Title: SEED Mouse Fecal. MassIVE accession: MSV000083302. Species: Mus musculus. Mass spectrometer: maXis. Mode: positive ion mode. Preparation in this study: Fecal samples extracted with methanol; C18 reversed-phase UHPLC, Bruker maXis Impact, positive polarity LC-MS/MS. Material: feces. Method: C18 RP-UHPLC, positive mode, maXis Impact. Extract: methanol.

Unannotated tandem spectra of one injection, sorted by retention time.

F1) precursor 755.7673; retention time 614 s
755.7665,100 707.0732,2 707.4062,1 706.7396,1 736.0862,1 736.4228,1

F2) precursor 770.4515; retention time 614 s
770.4512,100 755.4359,1 767.1808,1

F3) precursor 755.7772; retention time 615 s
755.7769,100 707.0828,1 707.4166,1

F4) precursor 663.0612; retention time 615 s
663.0598,100 660.1208,2 642.6203,2 660.3699,2 643.3763,1 643.7133,1 642.8683,1 659.8679,1 660.6218,1 642.3665,1
631.1098,1

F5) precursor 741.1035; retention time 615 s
741.1030,100 692.4093,2 692.7421,2 722.6584,2 722.9105,2 692.0740,2 722.4102,1 721.4226,1 721.7578,1 723.1626,1
693.0781,1 722.0920,1 677.7357,1 723.4138,1 677.3981,1

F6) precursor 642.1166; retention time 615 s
642.1163,100 638.6144,2 638.8632,2 389.2133,1 438.2505,1 639.3661,1 639.1109,1 467.2725,1 447.2516,1 505.2884,1
640.3926,1 200.9344,1 605.5956,1 627.8577,1 627.3549,1 117.0800,1 409.2315,1 630.8593,1

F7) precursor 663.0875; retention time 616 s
663.0872,100 642.6433,1 660.1454,1 660.3976,1 642.3923,1 642.8958,1

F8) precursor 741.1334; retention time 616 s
741.1331,100 722.6890,2 722.9394,2 722.4390,1 692.4351,1 723.1898,1 692.7719,1 692.1035,1 723.4448,1

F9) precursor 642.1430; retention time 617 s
642.1424,100 409.2503,2 467.2864,2 438.2667,2 380.2275,2 447.2743,2 496.3092,1 389.2322,1 638.6324,1 630.8877,1
117.0858,1 640.4095,1 638.8873,1 525.3250,1 429.2632,1 639.1396,1 438.7664,1 175.1255,1 639.3981,1 631.1477,1
505.3152,1

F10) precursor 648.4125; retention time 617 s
648.4123,100 628.7322,8 629.0657,6 631.1365,5 631.3872,4 630.8856,4 629.4003,3 631.6379,2 629.7390,1 631.8885,1
447.2732,1

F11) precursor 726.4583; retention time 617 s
726.4587,100 722.9401,7 723.1926,6 722.6907,4 723.4426,4 677.7607,3 678.0963,3 711.6829,3 711.9348,2 711.4334,2
677.4275,2 707.1118,2 712.1852,2 706.7772,2 723.6929,1 678.4319,1 707.4450,1 723.9363,1 724.1844,1 712.4359,1
723.7888,1

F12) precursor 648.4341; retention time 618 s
648.4334,100 631.1586,4 631.4082,3 630.9068,3 628.7515,3 629.0865,2 631.6594,1 629.4194,1 631.9103,1

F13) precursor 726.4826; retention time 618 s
726.4819,100 722.9634,5 723.2136,4 723.4667,3 722.7134,2 711.7063,2 711.9571,2 677.7842,2 711.4557,2 678.1193,1
712.2079,1 723.7173,1 677.4500,1 706.8009,1 707.1353,1 712.4590,1 678.4541,1

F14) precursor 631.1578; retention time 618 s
629.0861,100 628.7516,94 629.4210,59 631.1572,58

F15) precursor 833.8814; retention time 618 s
833.8808,100 785.1840,2 785.5142,2 755.8325,1 784.8487,1 770.5076,1 785.8517,1 755.4990,1 770.1710,1 789.5237,1
756.1638,1 814.5275,1 741.1594,1 789.8561,1 814.2016,1 770.8442,1 741.4901,1

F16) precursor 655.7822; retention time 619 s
653.1698,100 653.4216,84 652.9199,75 653.6724,46 653.9226,21 642.1633,15 641.9131,11 642.4157,8 654.1717,8 460.2963,7
431.2729,7 409.2620,6 447.2867,6 438.2834,5 467.3026,5 489.3141,5 389.2472,5 402.2545,5 373.2335,5 642.6656,5
433.2726,5 375.2314,4 380.2403,4 496.3250,4 518.3382,4 505.3286,3 525.3456,3 351.2209,3 438.7834,3 117.0900,3
409.7635,3 460.7957,3 620.1516,3 431.7782,3 467.8067,3 547.3555,3

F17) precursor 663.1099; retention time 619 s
663.1097,100 662.7753,92 663.4441,64 662.4396,1 662.1052,1

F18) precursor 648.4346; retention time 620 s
648.4343,100 631.1592,1 631.4091,1 630.9065,1 631.6592,1

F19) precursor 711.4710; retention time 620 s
711.4721,100 663.1091,4 662.7749,3 663.4433,3 663.7774,1 692.4613,1 692.1237,1

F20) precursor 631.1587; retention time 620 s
631.1575,100 629.0873,64 628.7526,57 629.4211,38 629.5396,2

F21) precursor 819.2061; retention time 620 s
819.2066,100 770.5092,2 770.1719,1 770.8425,1 755.8358,1 741.1544,1 740.8250,1 741.4958,1 771.1779,1 799.8625,1
726.4797,1

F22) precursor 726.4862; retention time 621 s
726.4857,100 722.9674,1 711.7101,1 723.2185,1 711.4626,1 711.9604,1 722.7159,1 723.4709,1 712.2101,1

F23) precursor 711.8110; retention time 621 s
711.8105,100 663.1130,1 663.4479,1 662.7796,1

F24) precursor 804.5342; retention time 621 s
804.5342,100 755.8364,3 756.1688,2 755.5036,2 726.4862,1 756.5023,1 785.1871,1 741.1617,1 784.8517,1 726.8206,1

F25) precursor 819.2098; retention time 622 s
819.2099,100 775.1853,1 770.5120,1 775.5174,1 770.8453,1 774.8510,1 740.8248,1 770.1778,1 726.4821,1 741.1583,1

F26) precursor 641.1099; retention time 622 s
438.2840,100 409.2641,96 447.2888,88 467.3060,78 389.2480,77 380.2437,68 496.3266,67 438.7861,48 525.3474,47 505.3331,44
467.8070,44 409.7653,41 313.1972,36 496.8282,36 117.0902,34 380.7440,34 351.2222,34 371.2377,32 554.3685,29 175.1310,29
331.2068,26 525.8480,24 429.2790,23 621.4144,21 638.4121,21 186.1219,19 583.3904,18 448.2953,18 563.3740,17 468.3080,16
233.1728,16 603.4039,16 503.3180,15 351.7238,15 322.2011,15 466.2982,15

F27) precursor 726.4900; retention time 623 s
726.4896,100 722.9733,1 711.4684,1 723.2208,1 689.9504,1 711.7150,1 711.9656,1 689.7014,1

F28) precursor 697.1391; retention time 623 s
697.1387,100 678.6948,5 678.9452,4 648.4406,3 678.4446,3 648.7752,3 679.1968,2 648.1077,2 649.1087,1 679.4485,1
677.7948,1 649.4451,1 677.4555,1

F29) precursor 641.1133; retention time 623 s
438.2879,100 409.2660,99 467.3075,79 447.2929,78 389.2504,74 380.2458,69 496.3285,64 467.8096,51 438.7896,47 525.3494,45
409.7682,42 496.8298,36 351.2248,35 505.3331,34 313.1973,33 554.3688,31 371.2402,30 380.7464,30 117.0905,29 175.1321,26
525.8521,23 563.3774,23 603.4078,21 621.4199,21 331.2086,20 448.2958,20 233.1744,20 554.8745,19 468.3114,17 410.2704,17
583.3898,16 439.2914,16 429.2816,16 157.1018,15 351.7255,15

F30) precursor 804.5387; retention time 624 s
804.5389,100 755.8412,1 760.5137,1 726.4893,1

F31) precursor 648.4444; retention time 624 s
648.4443,100 645.6782,1 645.9261,1 645.4280,1

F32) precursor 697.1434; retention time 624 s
697.1430,100 678.6990,4 678.9493,3 678.4477,3 648.4456,2 648.7787,2 679.1993,1 648.1095,1 679.4525,1 649.1125,1

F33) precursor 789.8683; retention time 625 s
789.8682,100 741.1719,1 741.5043,1 770.5114,1 770.2563,1 740.8345,1 711.8144,1

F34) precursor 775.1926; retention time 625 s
775.1927,100 726.4931,3 726.8286,2 726.1584,2 727.1628,1 755.8438,1 759.2510,1 755.5095,1 759.5011,1 758.9971,1
711.4821,1 771.5172,1 711.8199,1 697.1409,1

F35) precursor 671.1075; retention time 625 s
648.4443,100 648.1098,88 667.9418,65 648.7785,61 667.6919,60 668.1930,38 649.1132,29 667.4464,26 668.4479,21 668.1252,20
667.7908,18 656.6850,10 649.4470,10 668.6940,8 656.9354,8 656.4318,7 668.7909,3 657.1885,3 668.9373,3 649.7796,3
669.1817,2

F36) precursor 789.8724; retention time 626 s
789.8728,100 770.2574,1 770.5127,1

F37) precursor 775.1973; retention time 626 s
775.1971,100 726.5001,1 726.1631,1 726.8332,1 759.2529,1 759.5053,1 759.7540,1

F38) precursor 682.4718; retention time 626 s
682.4711,100 678.9528,14 679.2038,11 667.6951,7 679.4533,6 667.9464,6 667.4435,5 678.7010,4 668.1967,3 679.7038,2
662.7901,2 663.1234,2 668.4448,1 663.4595,1 679.9520,1 678.4525,1 680.1981,1 645.6837,1 645.4312,1 668.6984,1
680.4468,1

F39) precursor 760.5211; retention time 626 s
760.5212,100 759.0024,4 711.8223,3 712.1583,3 711.4886,2 740.8408,2 741.1747,1 712.4908,1 741.5076,1 748.4958,1
697.1465,1 748.2482,1 747.9965,1 712.8235,1 696.8129,1

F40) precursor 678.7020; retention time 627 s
678.7023,100 667.4455,5 645.6818,4 667.6970,3 645.4327,3 645.9354,2 675.1974,2 117.0919,2 200.9538,2 433.2815,2
646.1826,2 460.3055,2 409.2704,2 467.8151,2 667.9468,2 431.7866,1 431.2835,1 489.8313,1 460.8096,1 389.2570,1
